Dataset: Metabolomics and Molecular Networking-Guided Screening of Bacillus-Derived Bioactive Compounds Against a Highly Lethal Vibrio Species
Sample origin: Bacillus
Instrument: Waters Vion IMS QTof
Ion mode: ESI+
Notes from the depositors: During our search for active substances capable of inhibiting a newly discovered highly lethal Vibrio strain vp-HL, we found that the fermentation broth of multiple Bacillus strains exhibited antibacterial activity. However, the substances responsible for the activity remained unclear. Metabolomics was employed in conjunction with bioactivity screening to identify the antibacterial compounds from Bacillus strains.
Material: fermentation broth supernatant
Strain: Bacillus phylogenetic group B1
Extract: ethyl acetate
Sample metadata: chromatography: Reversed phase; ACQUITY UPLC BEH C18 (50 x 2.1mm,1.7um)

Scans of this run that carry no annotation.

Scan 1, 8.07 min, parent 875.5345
M/Z  intensity
712.4766  61
826.5617  100

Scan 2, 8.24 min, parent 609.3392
M/Z  intensity
609.3397  100
609.5663  1

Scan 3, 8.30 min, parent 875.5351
M/Z  intensity
825.5587  3
853.5518  1
875.5357  100

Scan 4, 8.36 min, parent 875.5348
M/Z  intensity
612.4217  3
640.4171  1
825.5590  6
875.5354  100

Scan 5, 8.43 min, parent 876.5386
M/Z  intensity
400.2891  20
527.3321  65
641.4222  15
713.4799  9
740.4693  100
755.4958  10
807.5501  37
825.5586  96

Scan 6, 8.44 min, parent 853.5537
M/Z  intensity
400.2891  20
528.3367  12
541.3479  34
612.4222  92
641.4222  15
740.4693  100
755.4958  10
825.5586  96
843.5072  40

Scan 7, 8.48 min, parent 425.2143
M/Z  intensity
365.1931  56
425.2154  100

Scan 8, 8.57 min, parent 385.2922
M/Z  intensity
385.2918  100

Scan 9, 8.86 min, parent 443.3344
M/Z  intensity
399.3080  43
443.3346  100

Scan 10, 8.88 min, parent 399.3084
M/Z  intensity
399.3080  100

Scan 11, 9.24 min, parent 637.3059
M/Z  intensity
304.2605  11
337.0263  23
337.2352  8
393.0882  17
440.2056  7
469.1179  25
525.1807  100
527.1907  6
546.5064  5
582.2472  36

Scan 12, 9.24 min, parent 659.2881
M/Z  intensity
393.2985  6
497.2789  2
550.6302  10
551.3294  16
581.2437  52
613.5635  3
637.3053  11
649.4200  1
659.2881  100

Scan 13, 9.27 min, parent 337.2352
M/Z  intensity
295.1967  92
320.2283  100

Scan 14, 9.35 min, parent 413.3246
M/Z  intensity
226.9523  18
287.1969  7
320.8648  12
413.3258  100

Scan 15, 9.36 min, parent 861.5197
M/Z  intensity
399.2870  1
413.2667  16
527.3334  1
598.4055  2
612.4219  1
726.4484  1
811.5434  4
839.5486  1
861.5208  100

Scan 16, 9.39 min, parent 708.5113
M/Z  intensity
226.9523  4
295.1952  4
353.2668  100
385.2702  3
413.2667  53
551.3299  50
598.4055  7
607.3923  25
663.4540  14
685.4371  72

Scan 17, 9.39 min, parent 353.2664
M/Z  intensity
226.9520  5
295.1952  4
313.2739  2
314.1994  2
353.2668  100

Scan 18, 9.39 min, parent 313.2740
M/Z  intensity
252.8766  22
295.1952  100
313.2738  9

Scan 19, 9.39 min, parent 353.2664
M/Z  intensity
252.8766  22
295.1952  100
313.2738  9

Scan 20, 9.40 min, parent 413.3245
M/Z  intensity
149.0254  20
200.9526  26
252.8758  17
295.1952  83
413.3246  100

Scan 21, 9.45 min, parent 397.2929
M/Z  intensity
158.9652  66
320.8659  38
397.2936  100

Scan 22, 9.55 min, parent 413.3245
M/Z  intensity
369.4291  16
388.8509  22
399.3133  11
413.3243  100

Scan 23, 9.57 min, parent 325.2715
M/Z  intensity
184.8909  100

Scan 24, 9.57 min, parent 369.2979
M/Z  intensity
184.8909  100
313.3279  78
320.8650  96

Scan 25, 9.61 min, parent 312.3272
M/Z  intensity
312.3274  100

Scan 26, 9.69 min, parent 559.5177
M/Z  intensity
254.2504  100
281.2957  40
283.2630  49
393.2411  42
441.3231  39
444.3157  39
508.5496  13
519.2632  27
531.3177  21
545.5012  72

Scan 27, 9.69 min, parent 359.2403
M/Z  intensity
359.2408  100

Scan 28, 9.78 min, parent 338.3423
M/Z  intensity
252.8773  100

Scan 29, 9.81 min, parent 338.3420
M/Z  intensity
158.9651  100

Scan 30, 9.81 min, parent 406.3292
M/Z  intensity
158.9651  100
200.9527  62
327.0807  23
354.1931  16
360.3254  28
362.9273  42
400.8100  13

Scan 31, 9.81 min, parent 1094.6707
M/Z  intensity
671.4354  19
1032.6943  5
1050.7081  43
1064.7233  33
1072.6892  100
1086.7050  70
1094.6709  20

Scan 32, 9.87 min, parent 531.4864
M/Z  intensity
254.2479  40
255.2599  3
256.2639  46
282.2801  65
283.2647  70
311.2973  13
430.9144  6
437.1867  50
512.5034  38
531.4866  100

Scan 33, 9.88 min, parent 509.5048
M/Z  intensity
254.2479  58
256.2639  66
281.2965  15
282.2801  93
283.2647  100
310.3115  42
311.2973  19
327.0791  9
437.1867  71
494.5641  10

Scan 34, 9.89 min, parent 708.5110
M/Z  intensity
369.2004  5
437.1867  16
495.2666  100
551.3289  86
607.3913  52
614.5634  7
647.4215  18
659.5737  18
663.4557  27
686.4433  26

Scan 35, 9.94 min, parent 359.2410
M/Z  intensity
184.8906  100
336.9286  42

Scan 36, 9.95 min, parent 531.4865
M/Z  intensity
313.2732  12
420.8860  16
430.3028  14
430.9147  19
430.9172  17
457.3285  26
471.3422  100
472.9046  24
485.3578  27
513.3880  17

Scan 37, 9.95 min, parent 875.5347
M/Z  intensity
313.2725  1
413.3020  2
427.2819  2
527.3292  2
607.3260  2
613.4380  2
640.4210  1
747.5536  1
825.5579  5
875.5377  100

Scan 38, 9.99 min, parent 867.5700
M/Z  intensity
399.2879  31
413.3020  12
541.3506  29
612.4201  31
613.4380  11
626.4373  48
754.4862  48
768.5036  10
821.5424  12
839.5735  100

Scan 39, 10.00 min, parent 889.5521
M/Z  intensity
399.2879  2
413.2997  1
427.2801  1
532.4902  1
754.4862  3
821.5424  1
839.5735  5
868.5774  1
889.5516  100

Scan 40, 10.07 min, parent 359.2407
M/Z  intensity
158.9646  100
252.8765  82

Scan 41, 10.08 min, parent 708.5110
M/Z  intensity
608.3941  5
613.5623  7
685.4396  100

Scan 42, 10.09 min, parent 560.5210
M/Z  intensity
430.9135  13
457.3274  5
471.3405  27
481.3022  4
485.3577  12
486.3615  6
491.1510  4
494.5667  9
532.4921  32
560.5205  100

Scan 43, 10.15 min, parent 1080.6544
M/Z  intensity
455.2875  3
667.4400  3
685.4405  24
709.5127  2
937.6217  2
1018.6809  9
1036.6913  45
1044.6559  8
1058.6730  100
1080.6545  20

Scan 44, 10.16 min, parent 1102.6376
M/Z  intensity
1036.6913  45
1058.6730  100
1059.6740  2
1102.6370  15

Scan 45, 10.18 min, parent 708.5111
M/Z  intensity
551.2910  2
551.3294  100
552.6356  3
664.4591  5
675.4274  2
691.5051  2
701.4064  3

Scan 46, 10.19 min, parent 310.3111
M/Z  intensity
184.8895  100

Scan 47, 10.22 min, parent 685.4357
M/Z  intensity
441.2071  1
475.2902  1
551.6320  2
614.5668  1
685.4407  100

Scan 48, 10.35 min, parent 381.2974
M/Z  intensity
323.2266  100

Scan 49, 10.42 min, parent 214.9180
M/Z  intensity
140.9179  100
